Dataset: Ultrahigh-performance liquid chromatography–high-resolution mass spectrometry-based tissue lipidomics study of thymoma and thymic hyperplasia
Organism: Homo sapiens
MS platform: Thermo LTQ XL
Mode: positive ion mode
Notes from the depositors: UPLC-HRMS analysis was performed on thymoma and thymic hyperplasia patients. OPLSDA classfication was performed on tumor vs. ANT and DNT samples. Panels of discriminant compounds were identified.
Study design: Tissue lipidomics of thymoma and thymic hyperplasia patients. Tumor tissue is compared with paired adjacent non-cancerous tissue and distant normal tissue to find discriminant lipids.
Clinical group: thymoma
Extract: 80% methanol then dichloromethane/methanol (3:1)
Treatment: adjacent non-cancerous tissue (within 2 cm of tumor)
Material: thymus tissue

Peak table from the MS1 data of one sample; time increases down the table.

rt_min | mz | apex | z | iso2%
6.76 | 198.352 | 8.4e3 | - | -
6.76 | 1142.289 | 7.0e3 | - | -
6.78 | 758.467 | 6.4e4 | 1 | -
6.78 | 198.271 | 4.1e4 | - | -
6.78 | 761.595 | 3.9e4 | - | -
6.78 | 759.656 | 3.5e4 | 1 | -
6.78 | 759.400 | 1.5e4 | 2 | -
6.78 | 782.543 | 1.4e4 | 1 | -
6.78 | 758.242 | 1.3e4 | - | -
6.78 | 704.596 | 1.2e4 | - | -
6.78 | 759.246 | 1.2e4 | - | -
6.78 | 1158.835 | 1.2e4 | - | -
6.78 | 315.480 | 9.2e3 | - | -
6.78 | 198.190 | 9.0e3 | - | -
6.78 | 760.939 | 8.7e3 | - | -
6.78 | 761.053 | 8.6e3 | - | -
6.78 | 284.034 | 7.0e3 | - | -
6.78 | 1161.849 | 6.3e3 | - | -
6.79 | 854.574 | 3.5e4 | 1 | -
6.79 | 690.507 | 1.5e4 | - | -
6.79 | 759.003 | 1.3e4 | - | -
6.79 | 759.259 | 9.9e3 | - | -
6.79 | 618.339 | 9.5e3 | - | -
6.79 | 759.270 | 9.3e3 | - | -
6.79 | 759.853 | 9.2e3 | - | -
6.79 | 200.140 | 8.8e3 | - | -
6.81 | 784.550 | 5.0e4 | 1 | -
6.81 | 759.643 | 3.7e4 | - | -
6.81 | 705.617 | 1.7e4 | - | -
6.81 | 759.367 | 9.5e3 | 2 | -
6.81 | 817.593 | 9.0e3 | - | -
6.81 | 761.310 | 8.8e3 | - | -
6.81 | 826.543 | 8.8e3 | - | -
6.84 | 759.475 | 2.5e4 | - | -
6.84 | 784.537 | 2.0e4 | - | -
6.84 | 1141.908 | 2.0e4 | - | -
6.84 | 758.417 | 1.6e4 | - | -
6.84 | 759.185 | 1.4e4 | - | -
6.84 | 759.204 | 1.2e4 | - | -
6.84 | 759.172 | 1.1e4 | - | -
6.84 | 760.051 | 6.7e3 | - | -
6.85 | 758.447 | 3.6e4 | 1 | -
6.85 | 758.388 | 2.1e4 | - | -
6.85 | 1197.319 | 8.6e3 | - | -
6.85 | 1143.916 | 6.5e3 | - | -
6.85 | 743.536 | 6.2e3 | - | -
6.85 | 338.335 | 6.2e3 | - | -
6.87 | 200.134 | 2.6e4 | - | -
6.87 | 758.347 | 1.8e4 | - | -
6.87 | 705.561 | 1.4e4 | - | -
6.87 | 273.494 | 1.3e4 | - | -
6.87 | 705.628 | 1.0e4 | - | -
6.87 | 760.645 | 7.9e3 | - | -
6.87 | 606.510 | 7.8e3 | - | -
6.87 | 760.784 | 7.6e3 | - | -
6.87 | 104.070 | 7.2e3 | - | -
6.87 | 759.316 | 7.1e3 | - | -
6.87 | 793.608 | 6.6e3 | - | -
6.88 | 758.665 | 5.0e4 | - | -
6.88 | 784.521 | 2.1e4 | 1 | -
6.88 | 909.546 | 2.1e4 | 1 | -
6.88 | 784.656 | 2.1e4 | 1 | -
6.88 | 904.559 | 1.9e4 | - | -
6.88 | 429.414 | 1.5e4 | - | -
6.88 | 784.482 | 1.4e4 | - | -
6.88 | 705.569 | 1.3e4 | - | -
6.88 | 966.166 | 1.3e4 | - | -
6.88 | 759.426 | 1.0e4 | - | -
6.88 | 384.356 | 9.9e3 | - | -
6.88 | 218.139 | 8.6e3 | - | -
6.88 | 618.347 | 8.4e3 | - | -
6.88 | 315.486 | 8.2e3 | - | -
6.88 | 862.624 | 8.1e3 | - | -
6.88 | 730.575 | 7.8e3 | - | -
6.88 | 743.580 | 7.5e3 | - | -
6.88 | 761.616 | 6.7e3 | - | -
6.90 | 887.564 | 3.1e4 | - | -
6.90 | 198.266 | 3.0e4 | - | -
6.90 | 788.595 | 1.8e4 | - | -
6.90 | 784.680 | 1.4e4 | - | -
6.90 | 760.799 | 7.0e3 | - | -
6.90 | 791.051 | 6.2e3 | - | -
6.91 | 759.499 | 2.6e4 | - | -
6.91 | 198.185 | 6.5e3 | - | -
6.91 | 226.151 | 5.9e3 | - | -
6.93 | 932.621 | 1.7e4 | 1 | -
6.93 | 786.614 | 1.4e4 | - | -
6.93 | 384.338 | 1.1e4 | - | -
6.93 | 785.647 | 7.5e3 | - | -
6.94 | 818.604 | 4.9e4 | 1 | 15
6.94 | 691.547 | 1.9e4 | - | -
6.94 | 758.823 | 1.4e4 | - | -
6.94 | 628.538 | 1.3e4 | - | -
6.94 | 958.530 | 7.6e3 | - | -
6.94 | 242.176 | 7.0e3 | - | -
6.94 | 198.348 | 6.8e3 | - | -
6.96 | 768.543 | 2.6e4 | - | -
6.96 | 888.565 | 1.4e4 | - | -
6.97 | 784.564 | 5.2e4 | - | -
6.97 | 744.557 | 7.6e3 | - | -
6.97 | 727.575 | 6.0e3 | - | -
6.99 | 524.503 | 3.2e4 | - | -
6.99 | 627.534 | 2.3e4 | - | -
6.99 | 705.621 | 1.3e4 | - | -
6.99 | 758.369 | 1.1e4 | 2 | -
6.99 | 627.503 | 6.7e3 | - | -
7.00 | 930.605 | 1.3e4 | - | -
7.00 | 798.592 | 6.2e3 | - | -
7.00 | 429.372 | 6.0e3 | - | -
7.02 | 384.334 | 1.3e4 | - | -
7.02 | 762.592 | 1.1e4 | - | -
7.02 | 889.569 | 8.5e3 | - | -
7.02 | 686.512 | 7.6e3 | - | -
7.02 | 758.274 | 6.8e3 | - | -
7.02 | 758.157 | 6.7e3 | - | -
7.02 | 730.577 | 6.2e3 | - | -
7.03 | 758.408 | 1.2e4 | - | -
7.03 | 660.556 | 8.2e3 | - | -
7.03 | 332.331 | 7.6e3 | - | -
7.03 | 759.749 | 7.6e3 | - | -
7.03 | 758.840 | 7.3e3 | - | -
7.05 | 759.605 | 4.3e4 | - | -
7.05 | 198.274 | 2.6e4 | - | -
7.05 | 241.544 | 6.8e3 | - | -
7.06 | 690.543 | 4.2e4 | - | -
7.06 | 925.510 | 8.9e3 | - | -
7.06 | 860.616 | 7.9e3 | - | -
7.06 | 758.887 | 6.0e3 | - | -
7.08 | 356.352 | 1.4e4 | - | -
7.08 | 758.775 | 1.1e4 | - | -
7.08 | 748.554 | 9.7e3 | - | -
7.08 | 808.611 | 8.8e3 | - | -
7.08 | 785.644 | 7.1e3 | - | -
7.08 | 172.133 | 6.6e3 | - | -
7.09 | 810.619 | 1.7e4 | - | -
7.09 | 888.570 | 1.2e4 | - | -
7.09 | 966.147 | 8.3e3 | - | -
7.09 | 785.514 | 6.2e3 | - | -
7.11 | 200.138 | 1.4e4 | - | -
7.11 | 142.026 | 8.9e3 | - | -
7.11 | 784.463 | 8.2e3 | - | -
7.12 | 384.336 | 1.5e4 | - | -
7.12 | 785.636 | 1.2e4 | - | -
7.12 | 811.586 | 6.6e3 | - | -
7.14 | 769.582 | 3.4e4 | - | -
7.14 | 785.553 | 1.8e4 | - | -
7.14 | 525.506 | 1.0e4 | - | -
7.14 | 784.477 | 9.8e3 | - | -
7.14 | 785.656 | 9.3e3 | - | -
7.14 | 760.529 | 7.5e3 | - | -
7.14 | 784.438 | 6.5e3 | - | -
7.14 | 627.477 | 6.1e3 | - | -
7.16 | 338.334 | 9.0e3 | - | -
7.16 | 550.518 | 7.3e3 | - | -
7.16 | 766.510 | 7.0e3 | - | -
7.16 | 618.333 | 5.9e3 | - | -
7.17 | 200.135 | 1.8e4 | - | -
7.17 | 764.535 | 1.0e4 | - | -
7.17 | 139.123 | 6.7e3 | - | -
7.17 | 495.568 | 6.6e3 | - | -
7.17 | 712.527 | 6.1e3 | - | -
7.19 | 125.986 | 2.5e4 | - | -
7.19 | 822.539 | 1.2e4 | - | -
7.19 | 231.117 | 7.0e3 | - | -
7.19 | 758.736 | 6.9e3 | - | -
7.19 | 749.615 | 6.7e3 | - | -
7.19 | 137.046 | 6.5e3 | - | -
7.19 | 198.354 | 6.0e3 | - | -
7.20 | 814.549 | 6.8e4 | - | -
7.20 | 758.547 | 4.6e4 | - | -
7.20 | 720.572 | 9.3e3 | - | -
7.20 | 784.694 | 9.1e3 | - | -
7.20 | 887.574 | 7.1e3 | - | -
7.20 | 863.561 | 7.0e3 | - | -
7.20 | 575.481 | 6.4e3 | - | -
7.22 | 722.561 | 2.2e4 | - | -
7.22 | 758.649 | 1.4e4 | - | -
7.22 | 788.557 | 7.8e3 | - | -
7.23 | 494.565 | 2.1e4 | - | -
7.23 | 882.596 | 1.6e4 | - | -
7.23 | 682.541 | 1.3e4 | - | -
7.23 | 834.524 | 6.9e3 | - | -
7.25 | 758.482 | 9.8e3 | - | -
7.25 | 785.531 | 8.1e3 | - | -
7.25 | 429.373 | 8.0e3 | - | -
7.25 | 766.621 | 7.7e3 | - | -
7.25 | 784.490 | 7.1e3 | - | -
7.25 | 766.637 | 6.8e3 | - | -
7.25 | 966.129 | 6.6e3 | - | -
7.26 | 784.563 | 4.4e4 | - | -
7.26 | 784.620 | 4.2e4 | - | -
7.26 | 386.353 | 2.9e4 | - | -
7.26 | 759.608 | 2.0e4 | - | -
7.26 | 766.609 | 1.7e4 | 1 | -
7.26 | 759.539 | 1.6e4 | - | -
7.26 | 785.553 | 1.5e4 | - | -
7.26 | 338.330 | 1.2e4 | - | -
7.26 | 438.467 | 1.0e4 | 1 | -
7.28 | 881.594 | 6.3e4 | - | -
7.28 | 905.620 | 1.6e4 | - | -
